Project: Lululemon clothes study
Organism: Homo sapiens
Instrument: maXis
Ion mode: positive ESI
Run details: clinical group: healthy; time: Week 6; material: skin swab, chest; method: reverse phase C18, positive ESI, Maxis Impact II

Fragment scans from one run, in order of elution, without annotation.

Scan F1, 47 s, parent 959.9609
396.2501 5
530.2778 5
787.2804 12
833.1573 11
864.3349 30
959.9680 100

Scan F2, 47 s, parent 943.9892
487.0301 12
513.1565 4
617.5941 4
688.7097 10
821.6769 7
834.6403 12
850.9147 14
901.9958 9
902.9531 9
943.9863 100

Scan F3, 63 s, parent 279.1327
83.0481 22
91.0428 15
114.0576 23
116.0729 16
135.9753 17
136.0757 28
137.0759 24
147.0435 17
148.9939 17
167.0382 15
175.1045 16
218.9984 17
238.9642 15
262.0591 15
262.1056 17
263.1499 14
274.8918 15
279.1302 100

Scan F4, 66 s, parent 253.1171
121.0346 20
139.1144 23
147.0775 20
160.0757 21
164.9269 25
166.0885 36
171.0986 24
194.0844 18
207.1166 17
216.9194 24
216.9395 17
227.9653 19
234.9512 39
235.0738 39
235.1039 52
236.9492 44
248.9424 28
253.1201 100

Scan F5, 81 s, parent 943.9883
206.1004 10
381.9085 11
500.2863 11
510.8538 12
614.7220 11
630.9389 14
682.8480 13
707.5363 7
738.8535 16
758.8315 9
774.3916 10
780.8558 9
798.0166 13
849.0103 9
853.1643 8
902.8215 11
933.7426 10
943.9946 100

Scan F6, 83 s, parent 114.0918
97.0641 13
114.0916 100

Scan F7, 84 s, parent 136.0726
136.0742 100

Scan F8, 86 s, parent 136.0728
136.0735 100

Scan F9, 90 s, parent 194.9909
135.0457 26
136.0715 23
153.0884 25
174.9885 19
176.9806 100
177.8585 10
177.9701 18
194.9907 21

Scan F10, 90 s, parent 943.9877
354.3075 3
425.0268 3
449.9373 12
595.0330 6
721.4346 18
780.7052 6
784.8785 8
821.2485 10
821.5510 6
821.6309 6
822.2533 19
829.5331 3
924.1158 5
931.4859 12
941.0162 8
943.9923 100

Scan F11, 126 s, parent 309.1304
101.0557 20
116.0781 24
153.0886 17
188.0260 19
219.0811 17
225.1386 18
235.9937 23
263.8322 7
265.1439 20
285.0583 23
285.9331 17
297.8923 22
304.9455 12
307.1577 16
309.1336 100

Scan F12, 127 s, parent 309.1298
124.9525 15
126.1262 31
139.0744 14
166.0925 24
183.0079 23
219.1134 8
220.9449 20
225.0727 21
274.1199 25
275.1462 31
288.9244 22
289.1715 18
299.6822 5
300.9004 24
309.1278 100

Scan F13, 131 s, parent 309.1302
86.9049 5
138.0570 25
142.0469 17
153.0565 16
206.1346 23
209.0412 19
228.1486 16
236.9767 20
249.1496 21
260.0932 20
271.0195 16
291.1391 20
300.9005 17
307.2065 13
309.1329 100

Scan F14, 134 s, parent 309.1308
130.1204 4
141.0541 18
177.0468 13
201.0201 26
233.8965 13
265.0724 12
266.0037 18
278.9980 13
287.0284 18
293.1438 16
307.0947 18
307.2029 16
309.1291 100

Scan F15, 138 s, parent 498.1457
133.0466 47
150.0702 44
153.0563 48
163.0649 56
185.0823 80
185.1585 56
194.0425 52
197.0948 59
240.1477 50
251.1431 44
259.0598 58
268.0731 55
281.0983 68
317.0843 100
353.9398 55
458.9965 48
495.1342 53
498.1469 74

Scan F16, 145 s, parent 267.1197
201.0739 31
229.9057 19
233.0051 13
249.1295 28
249.1396 16
249.1508 24
250.0150 16
250.9447 28
251.0476 25
265.0759 26
265.1310 14
267.1205 100

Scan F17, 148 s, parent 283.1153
162.0570 8
187.1667 16
223.1319 6
226.2274 9
227.0909 8
245.0643 7
249.1621 8
257.0733 10
259.0311 10
261.0414 10
263.9021 11
265.0822 6
265.1422 8
280.0902 11
281.1010 8
281.1362 23
281.1778 11
283.1161 100

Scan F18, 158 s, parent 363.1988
171.0724 2
183.1399 3
193.0812 2
250.0903 2
254.0393 3
256.0748 2
257.9745 4
261.0994 2
272.0695 4
305.1679 2
325.0971 3
329.1889 2
347.1875 2
348.0006 3
348.3165 2
359.1218 2
360.4060 2
363.1989 100

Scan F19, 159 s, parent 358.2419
89.0626 20
91.0732 16
103.0715 29
133.0710 12
133.0861 13
147.1053 14
163.0751 11
165.1108 13
177.1127 14
219.1192 11
231.0845 15
249.0755 12
269.9155 13
335.0609 14
341.2136 100
343.2186 12
355.6917 13
358.2391 27

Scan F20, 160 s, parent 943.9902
204.0752 19
255.0114 11
271.1045 18
283.1513 11
417.0662 18
431.2691 14
451.4927 14
506.2454 16
545.9647 11
621.9214 15
684.2997 13
703.0345 13
704.9103 13
767.3518 11
791.8504 16
793.6447 16
837.5875 15
943.9923 100

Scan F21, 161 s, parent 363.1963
134.0455 12
158.9311 12
163.0802 8
175.1203 13
188.1105 10
205.0580 9
231.0550 12
235.9996 11
249.0678 11
269.0819 10
284.8798 9
287.0823 12
298.9620 10
319.1994 17
333.0010 11
344.1735 10
345.1385 12
363.1987 100

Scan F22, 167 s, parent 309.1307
99.0398 12
109.0285 14
171.0697 22
181.0491 13
183.0563 13
194.8923 12
219.0838 25
235.9904 10
239.0473 19
249.1432 16
266.9139 16
273.1018 19
284.9268 20
290.0932 17
291.0403 13
299.0652 12
307.1435 10
309.1294 100

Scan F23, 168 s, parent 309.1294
113.9657 10
139.0439 16
173.0787 9
179.0318 16
181.0385 12
183.8927 9
193.1366 18
194.0538 10
201.0907 10
214.9738 10
225.0997 13
230.1412 14
237.0349 11
249.1402 9
267.1451 12
273.0987 9
291.1221 13
309.1326 100

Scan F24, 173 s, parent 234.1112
113.0571 17
173.1233 17
183.0727 29
187.0197 16
200.0135 9
206.8014 9
212.1030 30
215.0731 27
215.9238 22
216.0585 16
218.0301 25
224.0760 22
234.1134 100

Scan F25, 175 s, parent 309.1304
137.0180 16
185.0615 19
221.1319 16
233.0936 19
234.1529 21
241.1895 31
245.1583 18
246.8826 15
249.0841 22
249.1218 21
250.7306 15
255.0057 15
255.8746 14
266.0920 21
286.9987 19
301.3710 13
307.1490 13
309.1288 100

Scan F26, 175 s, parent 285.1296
123.0390 4
158.9993 7
178.0635 9
183.0541 5
201.0036 8
205.1241 9
225.1120 6
243.0767 7
250.1476 8
253.0980 8
259.0862 9
267.1626 8
273.1091 11
281.0749 6
285.1327 100

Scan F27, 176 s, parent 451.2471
180.0515 17
190.0936 21
209.1539 15
211.0966 15
213.0164 20
213.0804 19
235.0069 15
239.1187 17
254.0811 19
267.1587 20
277.0296 20
320.8317 18
342.9156 16
362.0873 19
400.1009 17
412.9940 29
449.2245 23
451.2520 100

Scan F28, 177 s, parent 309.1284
154.1131 22
181.0506 22
213.0106 14
219.0578 18
250.0593 21
252.0220 11
292.1122 11
292.1939 18
292.9713 16
305.9413 23
307.1567 17
309.1293 100

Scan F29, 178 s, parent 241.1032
142.0659 16
159.1170 24
173.0132 22
176.9885 23
195.0012 22
197.1090 15
201.0133 14
208.1093 27
213.0011 15
223.1438 24
231.0181 14
233.1023 28
237.0625 18
241.1047 100

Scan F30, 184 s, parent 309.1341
113.0578 20
139.0417 22
140.1145 19
152.0678 21
165.0984 19
167.1055 19
170.0661 18
177.9651 20
181.0414 18
190.1045 19
203.0840 28
221.0784 18
224.0226 21
230.9952 30
251.1216 21
291.1258 24
307.1569 21
309.1313 100

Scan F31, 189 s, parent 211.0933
99.0814 19
138.0101 27
149.0546 16
165.9538 15
175.1440 10
183.0648 21
193.0479 17
193.0866 18
211.0913 100

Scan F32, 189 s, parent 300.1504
103.0755 12
143.1026 10
161.0596 9
174.0677 8
177.0679 8
195.0314 11
212.0984 8
215.0904 11
218.1004 10
233.0676 13
234.1157 10
240.1107 10
241.1054 8
255.1227 10
263.0783 14
278.1361 11
279.1343 11
300.1511 100

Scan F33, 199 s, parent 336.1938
87.0424 42
89.0622 51
103.0762 100
107.0683 38
113.0619 37
133.0844 48
173.0979 63
176.0626 38
177.1138 43
179.0319 48
195.1345 38
205.0610 51
221.0796 42
244.9117 38
254.0078 38
295.0600 42
301.0906 57
303.9586 60

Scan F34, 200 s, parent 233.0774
101.0557 16
151.1800 5
176.9859 13
212.0638 8
214.1162 9
215.9180 7
233.0775 100

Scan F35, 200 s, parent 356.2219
89.0601 43
103.0766 100
104.0793 19
133.0863 72
134.0886 21
147.1021 34
151.0837 17
162.1052 11
177.1131 28
191.1288 13
199.1244 10
209.1349 11
221.1372 40
239.1411 12
261.1284 12
283.1752 17
327.2017 11
341.2171 11

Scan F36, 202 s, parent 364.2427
89.0589 55
103.0757 100
113.0576 42
133.0830 46
135.0897 57
147.1091 43
167.1027 43
195.1066 51
199.0963 42
210.0098 40
218.1006 55
248.9893 45
251.0708 48
276.1613 54
299.0861 49
318.0727 57
344.1935 75
354.1913 45

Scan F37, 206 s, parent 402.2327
89.0606 57
103.0757 100
117.0909 14
133.0856 66
134.0888 7
147.1018 51
166.0907 9
173.0993 22
175.0956 7
177.1119 39
188.1009 10
199.1243 12
217.1228 13
221.1371 14
239.1402 11
283.1714 10
297.1944 8
402.2312 10

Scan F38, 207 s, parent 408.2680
89.0598 25
103.0750 77
129.0751 20
133.0849 100
147.0989 71
177.1119 64
189.0433 30
191.1281 28
217.1353 26
218.0973 25
233.0442 22
233.0699 51
263.0366 23
353.2170 24
388.1640 20
388.1979 24
399.7532 36
402.2325 80

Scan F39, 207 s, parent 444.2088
89.0510 22
126.0947 21
178.9303 24
189.0442 32
219.0837 23
233.0704 50
249.1178 32
251.0842 27
299.0410 22
313.0698 21
399.1919 22
410.2133 23
410.7171 32
413.2238 52
420.1341 28
421.2079 100
421.7136 48
422.2024 27

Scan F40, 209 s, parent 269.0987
153.0933 9
155.0858 12
180.0910 9
192.0365 11
205.1178 8
210.9428 14
213.1729 7
222.1601 12
223.0886 21
238.0660 13
241.0342 9
245.7598 12
252.9611 8
267.1546 7
269.1003 100

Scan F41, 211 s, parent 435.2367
89.0602 8
103.0759 9
133.0845 10
147.1038 3
173.0996 3
177.1114 5
188.0984 3
221.1344 3
239.1317 3
276.1530 3
424.2460 5
424.7481 4
425.2435 2
432.7278 6
432.7568 4
433.2433 7
433.7259 2
435.2386 100

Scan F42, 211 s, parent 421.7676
87.0393 13
89.0619 38
103.0763 94
127.1460 13
133.0860 100
147.1011 49
166.0881 13
177.1118 37
188.1031 20
191.1311 12
210.1225 13
217.1313 14
221.1407 19
237.1517 13
243.1494 14
265.1649 18
279.1768 12
297.1829 12

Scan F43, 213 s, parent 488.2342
189.0432 38
207.0537 37
233.0705 52
248.9674 23
251.0817 58
277.0974 60
303.1051 25
312.1550 28
321.0774 23
328.1602 29
443.2181 38
443.7030 23
454.2416 100
457.2026 26
457.2534 35
465.2331 73
465.7330 40
466.2312 31

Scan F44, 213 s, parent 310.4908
89.0624 82
90.0612 58
103.0756 60
127.0786 67
157.0065 64
182.0448 64
198.0104 73
209.1104 98
218.0977 60
225.0772 62
229.0700 64
245.0465 73
247.1232 100
253.0818 76
277.0955 62
286.0712 78
287.8727 62
294.8924 60

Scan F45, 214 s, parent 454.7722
89.0596 50
103.0753 100
133.0856 87
134.0873 14
147.1028 34
175.1020 13
177.1142 65
219.1223 14
221.1436 29
233.0629 12
265.1601 16
270.1219 13
305.1750 12
419.2208 12
446.2632 13
447.2758 18
453.2082 13
454.7777 26

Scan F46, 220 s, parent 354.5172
103.0619 53
133.0853 78
174.0705 100
196.0960 53
207.0543 80
233.0688 73
250.1125 62
251.0852 65
278.0976 78
284.1376 65
300.1548 57
302.2043 53
306.1455 60
336.1449 53
337.6728 58
344.6801 68
347.1877 80

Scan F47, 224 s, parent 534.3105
99.0458 35
103.0781 45
133.0862 100
147.1037 31
151.0869 29
173.0997 28
177.1128 49
177.1165 30
178.1084 32
195.1122 38
221.1463 34
239.1368 34
240.8799 29
253.1705 36
385.8570 31
405.1992 28
494.2643 29
525.2831 27

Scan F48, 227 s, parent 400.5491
89.0597 92
89.0995 31
103.0763 71
103.0999 32
133.0875 67
134.0778 24
147.1009 56
159.0995 36
177.1128 78
215.1432 26
221.1396 24
239.1541 35
243.1570 33
277.0888 26
283.1765 35
327.2045 46
340.1841 29
398.8799 100

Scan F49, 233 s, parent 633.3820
87.0441 51
103.0755 83
133.0829 87
147.0989 100
155.0956 66
176.1177 49
177.1123 45
178.1134 46
191.1268 44
247.0852 48
372.2440 42
416.2610 39
428.8694 48
478.5055 48
505.4344 39
539.3121 55
561.1733 49
617.4000 44

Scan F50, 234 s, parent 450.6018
89.0631 59
103.0757 55
105.0828 17
133.0870 100
147.1021 19
151.0820 19
168.1030 17
173.0839 19
177.1118 49
180.0965 16
197.1285 18
221.1378 33
227.1299 24
240.1139 16
240.2034 18
283.0509 18
283.1733 25
410.1166 17

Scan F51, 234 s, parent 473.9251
89.0565 12
103.0758 21
133.0855 16
144.0777 14
147.0994 11
173.0996 12
177.1122 28
188.1013 10
189.0419 10
191.1270 12
195.1134 15
221.1385 19
287.1418 10
297.1879 11
449.2319 12
471.9223 100
472.2594 39
473.9303 81

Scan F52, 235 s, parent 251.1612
93.0740 12
127.1032 10
171.1011 6
198.9221 13
203.0214 10
212.0580 16
215.0410 12
222.0742 16
227.9681 10
232.1122 14
234.9552 10
235.1134 14
251.1605 100

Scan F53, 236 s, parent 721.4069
103.0769 16
117.0907 11
129.0730 12
134.0916 13
147.0918 10
151.0893 14
177.1116 12
249.0583 10
301.0937 10
307.1819 10
389.8729 14
427.2451 10
437.1161 9
601.6674 10
701.2225 11
718.9262 31
719.4132 16
721.4108 100

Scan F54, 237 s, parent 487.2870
89.0596 59
102.0631 17
103.0766 73
131.0702 18
133.0854 100
177.0547 18
177.1139 52
221.1077 17
221.1379 36
233.7929 18
239.1393 40
267.1612 18
284.1978 17
320.1734 17
341.2131 21
356.8796 18
371.2230 24
449.9117 23

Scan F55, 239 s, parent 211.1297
135.0850 11
146.9976 12
150.0556 14
168.9483 22
200.9438 20
201.0991 13
211.1293 100

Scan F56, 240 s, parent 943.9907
280.2468 28
330.1109 30
370.1380 19
396.0472 22
424.0909 19
459.1290 20
468.1295 32
519.1553 22
541.2938 22
626.1950 33
691.0209 24
703.2565 22
766.2437 26
845.9658 20
857.5258 21
858.1674 23
923.0258 19
943.9929 100

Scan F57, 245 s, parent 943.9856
167.0641 14
199.0822 23
225.0937 15
269.0821 13
485.2253 17
502.1141 15
552.0733 14
556.6450 17
561.1364 14
572.9301 17
630.7186 17
657.6883 17
710.9940 14
714.5402 21
811.0363 15
846.5166 15
892.7963 14
943.9954 100

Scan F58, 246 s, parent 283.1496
121.0587 21
137.1366 13
160.0982 20
172.0845 26
191.1738 15
199.0626 20
217.0431 23
222.0415 15
223.9359 11
243.0980 20
259.1081 9
263.0757 11
264.8618 22
264.9201 9
265.1308 12
283.1514 100

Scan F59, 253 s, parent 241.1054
81.0728 49
131.0078 44
169.1270 79
183.0995 79
199.1018 37
218.0828 51
241.1058 100

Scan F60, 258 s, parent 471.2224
85.0399 27
209.0500 26
227.0576 77
255.0811 44
255.1533 36
256.0917 26
257.1689 29
263.0774 31
273.1018 47
291.1072 100
301.0927 66
324.1639 27
335.9655 29
364.1127 26
374.8037 26
393.4711 27
453.1021 44
471.2227 67

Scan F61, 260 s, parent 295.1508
96.9247 15
150.0556 15
160.9990 13
165.0929 21
203.0978 15
209.0497 21
235.1254 7
260.9062 13
276.1578 18
277.2112 13
277.9810 19
291.7440 9
293.1778 17
295.1537 100

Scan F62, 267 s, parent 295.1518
114.0720 28
124.0813 19
146.0213 25
157.1011 16
191.1462 28
195.1232 29
211.1279 15
214.9969 28
232.1180 22
234.0944 18
234.8995 27
249.0960 22
259.0983 25
277.0852 11
295.1483 100

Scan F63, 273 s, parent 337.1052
125.0619 19
175.1102 18
211.1690 29
215.1436 29
245.0710 21
256.9781 26
257.0802 28
278.1212 24
279.0785 23
293.2059 19
301.8622 29
308.1048 31
313.0956 19
319.2144 38
329.0921 21
335.0546 20
335.1822 19
337.1053 100

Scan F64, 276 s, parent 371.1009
113.0612 14
124.9904 12
151.0771 15
163.0218 14
205.0410 19
207.1595 12
213.0452 14
231.0527 30
238.0816 17
240.2304 34
257.0750 14
259.0985 12
275.0797 26
276.0786 14
303.0738 13
351.2216 12
369.1312 16
371.1032 100

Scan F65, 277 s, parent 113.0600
90.6252 2
113.0603 100

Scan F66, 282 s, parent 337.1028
101.0597 25
123.0808 25
171.0829 29
193.1229 23
227.1811 24
242.9739 25
247.0325 18
249.0680 23
295.0874 16
306.1883 20
308.9054 16
309.1154 20
311.1355 18
335.1489 17
335.1820 23
335.2130 37
335.2223 43
337.1041 100

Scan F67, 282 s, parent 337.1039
135.1522 21
171.0751 27
247.1670 20
252.9234 31
254.1188 16
259.0184 10
263.0758 16
297.1366 19
309.1293 24
310.1736 12
318.1650 14
318.8901 34
320.1218 11
337.1041 100

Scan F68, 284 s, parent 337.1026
177.0866 10
189.1280 8
193.0868 11
242.9055 10
256.8946 10
274.8920 9
279.0780 16
282.8835 11
293.1405 13
295.1078 9
298.0263 10
300.1306 14
303.1466 9
304.1544 15
306.9029 10
335.2216 11
335.2472 11
337.1039 100

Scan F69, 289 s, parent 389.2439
81.0710 17
118.0906 15
160.0629 16
230.0868 13
270.2299 14
288.1564 14
298.2566 21
307.1944 13
325.9235 13
331.0814 16
335.1085 14
341.8978 18
351.2253 16
371.2284 23
371.3229 16
372.1395 17
372.2220 14
389.2456 100

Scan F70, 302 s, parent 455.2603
217.1416 15
240.1172 18
245.0695 11
266.2217 13
274.1135 17
308.8530 15
365.1896 17
369.2118 18
378.1042 12
381.8386 16
389.1817 21
391.1446 13
393.8195 12
394.9665 16
416.3351 21
422.8006 21
453.1890 16
455.2631 100

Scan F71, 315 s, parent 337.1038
96.0893 21
131.0011 14
157.0214 22
179.0025 9
193.1228 13
211.0586 13
212.9666 18
213.9909 18
242.1209 26
259.1626 8
268.2660 16
291.0880 8
325.2085 12
329.0625 19
335.1268 14
335.1815 11
335.2186 27
337.1039 100

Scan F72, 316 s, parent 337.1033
107.0848 26
147.1185 17
151.0747 18
197.1370 22
205.0353 11
237.1086 20
253.2244 24
261.1156 22
277.1783 27
287.1939 14
287.9875 29
297.9095 27
301.1666 25
307.8946 26
310.8334 20
317.0187 15
335.2140 31
337.1045 100

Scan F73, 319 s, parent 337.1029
151.0797 80
222.1248 90
223.1738 90
225.0490 80
231.1758 87
234.9029 73
245.0614 80
245.1425 90
255.1104 100
285.0516 63
290.9015 70
303.1954 80
310.9108 87
315.1106 90
317.1634 80
324.0104 93
328.1315 73
335.2175 97

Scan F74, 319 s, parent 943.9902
132.0930 21
189.0734 17
320.9384 27
370.8093 17
420.1349 19
422.6942 22
448.1357 24
473.2327 18
494.3045 19
498.3152 20
518.6752 21
518.7069 23
530.6445 19
619.9374 19
693.8884 28
756.7540 22
941.4934 22
943.9905 100
